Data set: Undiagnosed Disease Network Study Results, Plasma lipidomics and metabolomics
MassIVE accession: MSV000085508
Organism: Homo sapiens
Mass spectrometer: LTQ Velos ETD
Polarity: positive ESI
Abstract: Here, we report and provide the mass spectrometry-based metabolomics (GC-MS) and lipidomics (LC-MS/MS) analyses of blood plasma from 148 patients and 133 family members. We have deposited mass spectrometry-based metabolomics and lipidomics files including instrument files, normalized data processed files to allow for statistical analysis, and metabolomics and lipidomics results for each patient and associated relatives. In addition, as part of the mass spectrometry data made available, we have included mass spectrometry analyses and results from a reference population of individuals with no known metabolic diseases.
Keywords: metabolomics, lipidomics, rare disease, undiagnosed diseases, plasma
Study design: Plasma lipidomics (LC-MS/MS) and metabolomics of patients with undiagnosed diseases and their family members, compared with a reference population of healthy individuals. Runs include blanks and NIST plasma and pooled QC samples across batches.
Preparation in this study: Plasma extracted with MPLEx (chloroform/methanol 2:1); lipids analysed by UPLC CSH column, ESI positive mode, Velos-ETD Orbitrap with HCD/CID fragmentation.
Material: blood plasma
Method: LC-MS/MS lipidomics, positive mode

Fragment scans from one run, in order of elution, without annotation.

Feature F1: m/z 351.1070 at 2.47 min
# m/z (Th);Abundance %
123.0917;8
171.1506;7
237.2223;7
291.2449;15
293.1780;17
305.2832;12
309.2462;8
315.2489;12
333.2592;100
334.3174;8

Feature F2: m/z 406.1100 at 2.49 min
# m/z (Th);Abundance %
114.0531;100
291.0562;3
292.9718;19
371.2253;4
374.0226;4
387.2576;8
388.2538;9
389.1843;10

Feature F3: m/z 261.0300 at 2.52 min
# m/z (Th);Abundance %
183.0477;95
229.0473;100
243.0678;8

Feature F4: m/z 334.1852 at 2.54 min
# m/z (Th);Abundance %
101.0618;25
115.1285;18
149.0821;19
157.1205;31
167.0309;15
169.1475;23
171.1284;27
302.1958;45
316.2897;47
317.1745;100

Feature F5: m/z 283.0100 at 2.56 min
# m/z (Th);Abundance %
89.0879;58
133.0680;93
177.1164;100
195.1245;20
209.1245;8
221.1396;11
223.1204;8
237.1129;10
239.1707;17
265.1767;45

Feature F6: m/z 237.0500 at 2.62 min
# m/z (Th);Abundance %
109.1057;6
119.0819;5
123.0913;18
137.1502;8
179.0920;25
191.0649;15
201.1632;6
205.0082;24
209.1789;5
219.1577;100

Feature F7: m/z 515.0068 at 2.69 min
# m/z (Th);Abundance %
104.9919;31
186.9950;100
268.9151;8
268.9978;48

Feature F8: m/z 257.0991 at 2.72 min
# m/z (Th);Abundance %
159.1536;3
175.0466;14
183.1620;1
211.1099;2
213.0559;1
225.1393;1
238.1580;1
239.1443;8
240.2494;1
257.1004;100

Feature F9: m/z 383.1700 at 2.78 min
# m/z (Th);Abundance %
123.0323;42
137.0627;49
251.1200;40
253.0808;100
295.1556;79
301.0994;97
309.1577;36
323.1669;64
325.2455;28
365.2473;87

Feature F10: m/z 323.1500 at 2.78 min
# m/z (Th);Abundance %
123.0414;5
137.0573;2
193.0832;4
209.0781;12
223.0937;2
235.1303;3
262.8975;5
263.1251;8
280.9077;2
323.1463;100

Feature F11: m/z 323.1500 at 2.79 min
# m/z (Th);Abundance %
123.1538;23
193.1053;34
209.0788;63
223.1268;31
235.2279;37
249.1200;18
263.1082;100
265.0365;25
277.1819;17
305.2077;80

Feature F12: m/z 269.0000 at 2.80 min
# m/z (Th);Abundance %
104.9919;100
123.0413;4
181.0831;7
186.9116;14
186.9950;28

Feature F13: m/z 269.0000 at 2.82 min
# m/z (Th);Abundance %
123.1023;6
181.0630;10
186.9605;100
209.1137;4
251.1434;16
252.1294;3

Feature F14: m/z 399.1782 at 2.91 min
# m/z (Th);Abundance %
199.0521;15
255.1932;6
267.1437;6
269.1873;7
299.1527;100
311.2080;8
339.2603;6
353.2488;6
363.2246;4
381.2504;23

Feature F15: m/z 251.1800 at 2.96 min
# m/z (Th);Abundance %
58.9962;17
117.0796;54
123.0759;23
175.1020;49
191.1132;15
193.1160;25
205.1686;14
209.1311;28
215.1911;12
233.1631;100

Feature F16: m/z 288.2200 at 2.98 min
# m/z (Th);Abundance %
85.0655;21
106.1181;25
111.0540;6
123.0428;7
127.0807;6
225.0964;6
229.1402;100
253.1054;9
270.2575;74
271.1507;77

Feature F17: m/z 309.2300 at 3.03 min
# m/z (Th);Abundance %
117.0677;67
123.0541;15
175.1366;89
193.1115;30
233.1833;42
249.1200;24
251.1737;37
263.2103;14
273.1812;14
291.1764;100

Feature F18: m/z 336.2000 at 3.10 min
# m/z (Th);Abundance %
97.0620;8
123.1383;5
276.1382;6
277.1287;31
278.1207;6
300.3712;7
301.2393;6
318.2229;64
319.2546;23
336.1981;100

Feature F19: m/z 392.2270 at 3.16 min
# m/z (Th);Abundance %
97.1297;18
99.1164;27
113.0645;26
115.0582;13
157.0528;24
329.2936;12
337.0129;19
357.2808;32
374.3123;57
375.2226;100

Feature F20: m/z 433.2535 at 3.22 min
# m/z (Th);Abundance %
97.1294;12
99.0718;18
113.0968;13
123.0476;15
157.1379;18
304.1133;12
399.2106;42
415.4514;17
416.3961;47
417.2111;100

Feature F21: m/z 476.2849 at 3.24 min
# m/z (Th);Abundance %
123.1337;8
346.2218;8
347.2037;12
389.2483;13
417.3634;18
419.2526;12
431.3486;9
458.5126;10
459.3237;100
460.2630;59

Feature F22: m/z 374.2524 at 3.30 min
# m/z (Th);Abundance %
86.0985;6
113.0883;2
146.0830;10
297.1733;2
311.1942;1
329.2667;1
339.1656;3
356.2495;5
357.1696;20
374.2544;100

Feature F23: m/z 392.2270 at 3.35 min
# m/z (Th);Abundance %
97.0927;16
99.0995;19
101.0230;10
111.1250;10
113.0213;27
127.1048;10
157.0582;22
357.2825;25
374.1656;60
375.1558;100

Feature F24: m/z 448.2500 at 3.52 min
# m/z (Th);Abundance %
99.0489;17
115.0753;18
123.0879;15
157.0244;16
169.0975;24
318.2115;37
371.2267;15
413.3200;31
430.5266;42
431.2751;100

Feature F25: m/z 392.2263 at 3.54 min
# m/z (Th);Abundance %
97.1121;19
99.1257;25
113.0390;24
157.1367;25
329.2812;14
357.2796;24
373.3278;18
374.2373;75
375.2271;100
392.2234;82

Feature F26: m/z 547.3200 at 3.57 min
# m/z (Th);Abundance %
417.2915;46
449.2090;14
459.4121;8
487.3347;18
489.3658;14
503.2300;10
511.4194;9
512.4117;22
529.2732;100
530.3106;56

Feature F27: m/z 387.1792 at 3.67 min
# m/z (Th);Abundance %
97.0097;5
105.0456;100
119.0026;8
127.0155;20
233.0461;5
263.0800;14
265.1203;10
281.0859;45
369.2156;12
370.2577;5

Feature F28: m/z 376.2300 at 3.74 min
# m/z (Th);Abundance %
97.0674;13
99.0194;34
112.9759;10
123.0417;8
157.1398;49
169.1631;10
299.1836;9
341.2632;32
358.3961;28
359.1532;100

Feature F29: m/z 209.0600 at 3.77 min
# m/z (Th);Abundance %
113.0648;8
123.0573;6
135.0771;11
149.1455;16
151.1204;21
153.0506;8
163.1762;17
167.0921;25
181.2272;7
191.0798;100

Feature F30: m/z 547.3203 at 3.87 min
# m/z (Th);Abundance %
417.1427;60
418.3104;15
449.0622;16
487.3242;22
489.2954;23
512.2935;21
528.7279;29
529.3927;100
530.4034;88
538.6936;15

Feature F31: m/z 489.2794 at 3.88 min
# m/z (Th);Abundance %
97.0643;71
99.0435;72
109.0646;70
109.1009;71
113.0590;74
123.0415;100
123.0795;96
181.0847;70
209.0779;71
248.1471;63

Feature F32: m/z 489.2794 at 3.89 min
# m/z (Th);Abundance %
359.3058;17
401.2806;17
412.3483;9
429.2371;25
443.3071;10
453.3786;20
454.3687;18
471.3677;100
472.3600;70
480.8434;56

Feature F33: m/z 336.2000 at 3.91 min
# m/z (Th);Abundance %
97.0848;14
101.1231;9
115.1223;9
123.0847;9
222.1619;10
278.1078;13
290.1231;8
300.3011;11
318.2349;100
319.2163;51

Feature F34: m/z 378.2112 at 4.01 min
# m/z (Th);Abundance %
99.0549;69
101.1024;23
113.0626;51
115.0807;62
141.0791;27
157.1278;43
248.1469;38
343.2870;30
360.1639;100
361.1216;63

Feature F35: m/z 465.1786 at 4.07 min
# m/z (Th);Abundance %
331.1591;4
387.1898;64
409.1131;34
433.1310;100
447.3162;6

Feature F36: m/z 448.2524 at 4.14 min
# m/z (Th);Abundance %
99.0886;16
115.0590;18
123.0205;17
157.1567;14
169.0750;24
318.2061;39
392.1452;70
413.2155;31
430.4146;46
431.2462;100

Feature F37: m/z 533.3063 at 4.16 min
# m/z (Th);Abundance %
403.2556;33
445.3524;19
465.1550;28
473.2221;50
497.3502;16
498.3487;22
514.7787;20
515.4458;100
516.3361;65
524.8387;62

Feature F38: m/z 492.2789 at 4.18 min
# m/z (Th);Abundance %
123.1042;18
157.0500;26
248.1263;13
362.2617;37
432.2094;28
457.1966;32
473.4029;19
474.4161;80
475.2375;67
492.2837;100

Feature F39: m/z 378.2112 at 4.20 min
# m/z (Th);Abundance %
97.0425;82
99.0681;86
101.0352;47
113.0374;50
115.0346;100
122.9658;55
157.1492;56
248.1218;44
360.3532;90
361.2418;97

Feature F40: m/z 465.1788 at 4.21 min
# m/z (Th);Abundance %
331.1443;4
387.2091;61
409.1227;43
433.1782;100

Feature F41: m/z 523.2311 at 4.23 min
# m/z (Th);Abundance %
335.1638;12
351.2145;12
393.3011;16
435.3281;19
461.4356;13
463.3747;27
465.1851;100
504.4857;31
505.3728;61
506.3546;13

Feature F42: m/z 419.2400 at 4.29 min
# m/z (Th);Abundance %
245.1429;8
301.1823;25
359.1900;19
361.2472;15
373.2802;9
375.3371;9
383.2869;14
384.2882;13
401.3247;100
402.2540;45

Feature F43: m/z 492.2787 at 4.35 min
# m/z (Th);Abundance %
113.0702;13
123.0364;18
157.1366;13
362.1998;43
432.3445;19
457.3394;26
473.3128;16
474.3615;88
475.2820;65
492.2760;100

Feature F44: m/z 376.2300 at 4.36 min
# m/z (Th);Abundance %
97.0569;12
99.0272;43
113.0276;12
147.1032;16
157.0469;54
321.0594;100
341.2646;34
347.0873;14
358.3693;28
359.2223;100

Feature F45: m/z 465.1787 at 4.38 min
# m/z (Th);Abundance %
331.1418;4
387.1918;63
409.0995;43
433.1659;100

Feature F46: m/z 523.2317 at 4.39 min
# m/z (Th);Abundance %
291.2055;6
423.3156;5
435.3421;6
449.2451;5
463.3946;7
465.2030;100
479.2742;5
487.4664;5
504.7932;12
505.4542;26

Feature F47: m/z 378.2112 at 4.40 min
# m/z (Th);Abundance %
97.1101;49
99.0293;94
113.0094;52
115.0560;50
123.0606;38
141.1754;40
157.0596;49
322.0641;65
360.2358;100
361.1983;99

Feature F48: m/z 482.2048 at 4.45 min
# m/z (Th);Abundance %
421.3052;3
422.4257;3
463.3363;5
464.4349;26
465.2417;100

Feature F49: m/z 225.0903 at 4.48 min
# m/z (Th);Abundance %
165.0742;22
197.0897;100
207.2320;6

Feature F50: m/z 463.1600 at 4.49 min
# m/z (Th);Abundance %
275.0075;14
351.0387;19
407.1010;100
463.1628;32

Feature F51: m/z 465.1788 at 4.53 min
# m/z (Th);Abundance %
331.1475;4
387.1864;62
409.0872;23
433.1480;100
465.1845;3

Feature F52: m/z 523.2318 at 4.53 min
# m/z (Th);Abundance %
425.0742;4
463.2495;4
465.1505;100
505.4013;16

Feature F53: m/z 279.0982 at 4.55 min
# m/z (Th);Abundance %
123.1013;10
149.0418;6
151.1763;7
191.1647;7
205.1723;8
219.0598;9
221.1121;15
233.1660;12
243.2646;21
261.1929;100

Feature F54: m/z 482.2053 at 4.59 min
# m/z (Th);Abundance %
294.2396;4
381.2794;3
393.3363;3
421.3310;7
422.3759;4
446.4807;4
447.2859;4
463.3282;9
464.5503;21
465.2487;100

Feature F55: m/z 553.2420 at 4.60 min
# m/z (Th);Abundance %
309.2100;5
423.2373;6
465.3026;5
466.2347;3
493.3586;7
495.2211;100
534.6414;3
535.3884;14

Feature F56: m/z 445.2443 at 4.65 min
# m/z (Th);Abundance %
97.0636;40
109.1001;36
123.0805;52
123.1167;38
183.0605;38
313.1591;53
341.0176;55
399.3233;44
409.3068;38
427.3197;100

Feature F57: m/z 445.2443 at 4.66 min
# m/z (Th);Abundance %
313.1478;13
357.3449;9
385.2052;13
399.3154;18
409.3146;24
426.4289;9
427.2642;100
428.1998;53
429.1276;32
436.8451;21

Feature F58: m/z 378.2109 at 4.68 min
# m/z (Th);Abundance %
97.0692;35
99.0199;68
101.1194;38
111.0759;32
113.0938;60
115.0632;69
157.0747;54
248.2175;34
360.2868;100
361.1405;75

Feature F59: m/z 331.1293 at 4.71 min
# m/z (Th);Abundance %
83.0522;8
175.0217;66
181.0539;7
227.0892;10
231.0885;40
271.2437;5
275.0749;100
285.2294;5
313.2101;25
314.1452;8

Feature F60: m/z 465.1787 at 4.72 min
# m/z (Th);Abundance %
369.2264;11
387.2022;100
405.2415;10
409.0847;33
415.2099;12
419.3977;7
429.2397;8
433.1623;100
446.4150;8
447.3197;60

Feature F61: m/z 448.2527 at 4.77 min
# m/z (Th);Abundance %
115.0251;19
123.0001;16
157.0526;16
169.0631;31
318.0859;37
371.1109;21
413.2166;30
429.3044;27
430.3578;58
431.2222;100

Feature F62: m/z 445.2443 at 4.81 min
# m/z (Th);Abundance %
90.1221;24
101.9357;28
165.8456;27
175.8761;28
203.1436;26
220.1450;25
277.0753;32
313.1634;47
409.3088;81
427.3218;100

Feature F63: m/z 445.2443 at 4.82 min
# m/z (Th);Abundance %
255.2087;9
313.2030;12
385.3311;11
387.2127;10
399.2789;13
409.4041;20
427.3415;100
428.2715;48
429.1242;29
436.7821;25

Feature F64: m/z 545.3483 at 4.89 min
# m/z (Th);Abundance %
415.2210;21
447.1680;19
485.3800;28
487.3610;43
499.3763;18
509.4150;32
510.2974;27
526.7716;45
527.5358;100
528.4529;82

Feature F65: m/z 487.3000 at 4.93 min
# m/z (Th);Abundance %
319.1082;10
375.1707;100
431.2333;26

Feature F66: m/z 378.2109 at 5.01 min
# m/z (Th);Abundance %
97.0845;42
99.0350;54
111.1400;24
112.9867;26
115.1487;45
141.1268;24
248.1744;23
360.3006;57
361.1803;48
378.2159;100

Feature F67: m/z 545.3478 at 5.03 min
# m/z (Th);Abundance %
415.2660;26
450.2505;12
455.3735;24
468.4990;19
469.3862;13
485.1595;23
487.3434;21
510.3527;29
527.2523;100
528.2973;58

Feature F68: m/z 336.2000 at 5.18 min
# m/z (Th);Abundance %
113.0903;8
115.1308;6
123.0547;11
222.2019;8
276.2061;10
278.1883;7
290.2733;10
301.2738;8
318.2688;100
319.2634;50

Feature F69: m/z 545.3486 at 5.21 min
# m/z (Th);Abundance %
323.1669;16
327.2536;17
413.2963;17
415.3116;31
485.3495;32
487.5586;17
509.5349;13
510.3406;26
527.3502;100
528.2211;83

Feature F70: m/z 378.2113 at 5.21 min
# m/z (Th);Abundance %
97.0338;62
99.0332;60
112.9808;54
115.0698;75
123.0117;62
141.1216;49
157.1187;58
248.1418;53
360.2582;80
361.1005;100

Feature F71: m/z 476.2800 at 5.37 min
# m/z (Th);Abundance %
113.0318;9
123.0708;11
156.9970;9
346.2241;13
420.2329;9
441.3618;16
457.3648;17
458.5186;33
459.2948;100
476.2779;28

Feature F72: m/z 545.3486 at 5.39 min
# m/z (Th);Abundance %
255.2593;13
299.7229;17
321.9984;14
415.3110;18
468.4443;14
485.3406;16
527.2356;68
528.3301;41
536.2795;100
536.9873;36

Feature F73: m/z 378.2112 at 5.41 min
# m/z (Th);Abundance %
95.1177;22
111.1258;30
113.1191;31
115.1126;31
123.0849;30
141.1061;28
157.1179;31
248.2269;30
360.4097;100
361.2551;57

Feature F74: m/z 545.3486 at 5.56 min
# m/z (Th);Abundance %
267.1556;26
272.2707;49
273.1777;57
301.1660;19
359.8194;23
401.2836;29
485.4614;23
501.3466;26
527.4849;100
528.4044;58

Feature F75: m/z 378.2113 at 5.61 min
# m/z (Th);Abundance %
95.1085;23
99.0420;59
101.0980;25
113.0365;38
115.0649;43
157.1607;29
248.1418;42
322.1772;28
360.2750;100
361.2763;65

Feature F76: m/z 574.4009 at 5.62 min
# m/z (Th);Abundance %
444.4093;9
481.2083;12
497.3510;17
538.3162;10
539.4113;63
555.4739;11
556.5402;64
557.3707;100
564.9615;11
565.6203;9

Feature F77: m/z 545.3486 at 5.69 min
# m/z (Th);Abundance %
273.2235;100
274.2724;20
357.2173;9
445.2945;12
499.4476;14
510.4550;13
527.4246;70
528.3055;24
537.0109;9
545.3461;96

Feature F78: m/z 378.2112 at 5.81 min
# m/z (Th);Abundance %
99.1148;100
101.0828;53
113.1333;61
115.0230;93
123.1290;46
141.0748;45
157.1498;60
248.1671;49
360.2722;95
361.2392;96

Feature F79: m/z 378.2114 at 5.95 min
# m/z (Th);Abundance %
97.0880;49
99.0525;73
111.1475;29
123.1632;41
141.1811;37
157.1990;37
231.1421;29
248.1875;52
360.3882;100
361.2790;66

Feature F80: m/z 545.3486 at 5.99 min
# m/z (Th);Abundance %
184.1248;17
185.1654;7
415.2515;10
485.2946;8
487.3927;7
509.5817;7
510.4012;7
526.4067;100
527.3840;92
528.2798;32

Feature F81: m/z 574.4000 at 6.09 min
# m/z (Th);Abundance %
444.3612;19
481.1808;69
481.9957;21
487.3583;13
516.3599;11
539.3233;72
555.6584;26
556.4447;40
557.3243;100
574.3975;62

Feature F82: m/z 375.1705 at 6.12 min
# m/z (Th);Abundance %
263.0465;45
319.1090;100
375.1715;58

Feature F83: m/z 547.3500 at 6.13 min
# m/z (Th);Abundance %
459.5347;10
470.4245;9
487.3025;32
488.3826;11
501.5370;9
503.3561;8
511.3938;17
528.8095;21
529.5080;100
530.4008;54

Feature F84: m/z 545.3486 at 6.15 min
# m/z (Th);Abundance %
265.2788;10
307.1255;20
339.2551;11
431.5162;15
487.2563;20
499.5215;11
526.4348;41
527.4498;100
528.3981;83
532.6296;25

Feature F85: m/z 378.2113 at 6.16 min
# m/z (Th);Abundance %
99.1128;72
101.1187;24
111.1272;27
113.0289;30
141.1038;31
157.0868;46
248.1218;54
359.4221;32
360.3007;100
361.2340;85

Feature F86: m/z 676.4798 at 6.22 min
# m/z (Th);Abundance %
616.4563;5
618.3710;100
641.5482;4
658.3752;7
659.3540;9
676.4883;15

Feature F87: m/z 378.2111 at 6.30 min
# m/z (Th);Abundance %
97.0698;39
99.0995;56
111.1310;29
113.0347;42
115.1354;42
123.0398;24
157.0061;35
248.0864;28
360.3180;100
361.2111;61

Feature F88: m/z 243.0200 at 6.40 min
# m/z (Th);Abundance %
83.1058;6
97.0593;3
99.0896;5
117.0214;3
147.0034;100
163.0566;3
165.0601;45
211.0161;19
212.9597;15
225.1372;7

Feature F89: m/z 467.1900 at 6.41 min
# m/z (Th);Abundance %
197.0471;22
215.0608;21
229.0469;7
243.0183;24
261.0245;31
371.2212;46
389.1823;100
417.1670;22
435.1791;64
449.2704;96

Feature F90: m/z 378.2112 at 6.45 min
# m/z (Th);Abundance %
99.0673;57
101.1109;29
111.1047;29
115.1078;48
123.1234;32
141.1321;31
157.0319;42
248.2413;40
360.3641;100
361.2462;80

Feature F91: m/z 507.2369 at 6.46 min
# m/z (Th);Abundance %
184.1628;8
445.5084;9
447.3196;31
449.3031;10
461.4691;9
471.2751;14
488.3426;24
489.3186;100
490.2858;10
498.8848;22

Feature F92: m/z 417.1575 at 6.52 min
# m/z (Th);Abundance %
147.0883;5
215.1866;11
223.0450;9
228.9650;10
279.0856;30
305.0650;19
335.2254;20
361.1259;100
387.1630;6
399.2189;6

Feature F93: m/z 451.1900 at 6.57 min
# m/z (Th);Abundance %
147.0949;10
242.9849;100
244.0164;78
245.0005;91
391.2830;14
415.4225;10
418.1492;11
419.1693;52
432.3331;17
433.3207;59

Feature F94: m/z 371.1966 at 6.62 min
# m/z (Th);Abundance %
83.0960;7
101.0654;5
159.0593;47
165.0449;9
211.0470;7
215.0682;100
268.2898;3
311.2225;3
315.1827;5
353.2598;13

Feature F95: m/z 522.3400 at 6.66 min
# m/z (Th);Abundance %
184.0756;82
185.0492;36
186.0439;22
502.4277;5
503.4337;22
504.3765;100

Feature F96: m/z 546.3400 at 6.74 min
# m/z (Th);Abundance %
104.1066;38
105.1098;10
184.0729;100
185.0765;29
186.0771;13
527.3314;8
528.3335;5
546.3436;10

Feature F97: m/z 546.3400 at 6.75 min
# m/z (Th);Abundance %
184.0793;22
185.0551;6
527.3364;100
528.2792;29

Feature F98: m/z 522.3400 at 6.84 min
# m/z (Th);Abundance %
184.1048;24
185.0876;7
503.4007;100
504.3362;37

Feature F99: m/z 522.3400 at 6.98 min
# m/z (Th);Abundance %
184.0936;21
185.0916;8
186.0645;6
502.4386;4
503.4243;23
504.3847;100

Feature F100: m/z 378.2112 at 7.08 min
# m/z (Th);Abundance %
99.0044;55
101.0696;24
111.1084;26
113.1014;22
115.1202;48
157.1374;38
248.2125;40
343.2739;25
360.3141;100
361.2147;63
